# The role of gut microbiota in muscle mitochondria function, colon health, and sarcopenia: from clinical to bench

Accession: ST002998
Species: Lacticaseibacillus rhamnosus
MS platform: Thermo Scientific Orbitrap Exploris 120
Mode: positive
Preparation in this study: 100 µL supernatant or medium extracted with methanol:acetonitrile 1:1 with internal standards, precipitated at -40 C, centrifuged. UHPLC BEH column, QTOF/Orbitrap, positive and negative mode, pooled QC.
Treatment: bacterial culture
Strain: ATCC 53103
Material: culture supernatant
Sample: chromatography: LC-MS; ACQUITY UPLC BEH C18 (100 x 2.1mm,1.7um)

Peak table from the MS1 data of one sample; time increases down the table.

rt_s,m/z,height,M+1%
203,821.4,2.8e6,50
203,733.9,1.9e6,-
203,744.4,1.8e6,-
203,800.4,1.8e6,-
203,744.9,1.4e6,-
203,446.2,1.4e6,-
203,270.2,1.2e6,-
203,316.1,1.2e6,-
203,191.0,1.0e6,-
203,755.4,8.6e5,-
203,142.1,7.6e5,-
203,617.3,6.3e5,-
203,169.0,6.0e5,-
204,468.2,6.2e5,-
205,307.0,3.4e6,-
205,389.0,2.4e6,-
205,207.0,1.4e6,-
205,247.0,1.2e6,-
205,362.0,1.1e6,-
205,495.0,7.4e5,-
205,573.1,7.8e6,-
205,491.1,7.8e6,-
205,322.0,7.7e6,8
205,256.0,6.9e6,-
205,409.1,6.0e6,-
205,245.0,6.0e6,-
205,486.0,5.9e6,9
205,655.1,5.8e6,-
205,404.0,5.3e6,13
205,737.1,4.7e6,-
205,819.1,3.0e6,-
205,901.1,2.4e6,-
205,502.0,1.3e6,-
205,418.1,1.2e6,-
205,553.0,9.8e5,-
205,565.5,9.4e5,-
205,420.0,9.4e5,-
205,636.0,6.7e5,-
205,635.0,6.6e5,-
205,411.0,6.4e5,-
205,782.4,5.7e5,-
205,582.1,5.6e5,-
205,771.0,5.1e5,-
206,790.0,7.6e6,16
206,732.0,7.4e6,17
206,814.0,5.8e6,24
206,872.0,5.7e6,21
206,582.5,4.1e6,-
206,896.0,3.7e6,21
206,623.5,3.6e6,-
206,664.5,3.4e6,-
206,541.5,3.3e6,-
206,954.0,3.1e6,41
206,705.5,2.8e6,-
206,746.5,2.6e6,-
206,638.0,2.5e6,-
206,758.5,2.5e6,-
206,594.5,2.4e6,-
206,676.5,2.4e6,-
206,553.5,2.3e6,-
206,978.0,2.2e6,30
206,635.5,2.1e6,-
206,717.5,2.0e6,-
206,720.0,2.0e6,-
206,787.5,2.0e6,-
206,828.5,1.9e6,25
206,734.5,1.9e6,-
206,775.5,1.8e6,-
206,556.0,1.8e6,-
206,937.0,1.7e6,-
206,840.5,1.6e6,-
206,583.0,1.5e6,-
206,881.5,1.4e6,-
206,857.5,1.4e6,-
206,1036.1,1.4e6,-
206,869.5,1.4e6,-
206,729.5,1.4e6,-
206,688.5,1.3e6,-
206,512.5,1.3e6,-
206,652.5,1.3e6,-
206,735.0,1.2e6,-
206,910.5,1.2e6,-
206,1060.0,1.1e6,-
206,937.5,1.1e6,-
206,884.0,9.9e5,-
206,882.0,9.7e5,-
206,963.5,9.4e5,-
206,1084.0,9.1e5,-
206,1019.0,8.4e5,-
206,812.0,8.1e5,-
206,884.5,7.9e5,-
206,700.4,7.7e5,-
206,749.5,7.2e5,-
206,864.4,7.0e5,-
206,853.0,6.1e5,-
207,925.0,6.5e6,38
207,527.0,5.9e6,-
207,949.0,5.0e6,31
207,609.0,4.9e6,19
207,691.0,3.4e6,-
